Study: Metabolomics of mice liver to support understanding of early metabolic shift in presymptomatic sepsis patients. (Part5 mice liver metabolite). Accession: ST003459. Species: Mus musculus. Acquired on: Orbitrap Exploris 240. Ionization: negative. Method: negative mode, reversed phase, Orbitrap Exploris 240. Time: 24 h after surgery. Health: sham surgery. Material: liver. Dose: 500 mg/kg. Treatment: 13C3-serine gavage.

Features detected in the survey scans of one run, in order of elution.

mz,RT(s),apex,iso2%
198.945,65,6.7e4,-
326.903,65,4.7e4,-
176.936,65,1.7e5,-
159.869,65,1.7e5,-
194.947,65,1.1e5,-
196.894,65,1.1e5,-
232.130,65,8.1e4,-
98.974,65,7.7e4,-
356.999,65,7.6e4,-
258.038,65,6.7e4,-
333.059,65,6.2e4,-
273.038,66,2.0e5,-
216.135,67,2.4e5,-
239.017,67,1.7e5,-
140.012,67,1.3e5,-
138.860,67,1.2e5,-
168.991,67,6.6e4,-
275.018,67,4.7e4,-
225.062,67,2.8e5,-
74.025,67,2.7e5,-
163.840,67,1.9e5,-
203.087,67,1.1e5,-
99.009,67,1.1e5,-
201.071,67,1.1e5,-
203.074,67,9.3e4,-
191.995,67,9.1e4,-
177.845,67,9.0e4,-
115.004,67,8.3e4,-
199.001,67,7.5e4,-
127.870,68,2.7e5,-
257.819,68,2.4e5,-
176.817,68,1.9e5,-
87.009,68,1.8e5,-
217.866,68,1.6e5,-
384.038,68,1.4e5,-
310.941,68,1.1e5,-
223.932,68,7.3e4,-
215.869,69,2.2e5,-
209.030,69,1.5e5,-
203.937,69,4.2e4,-
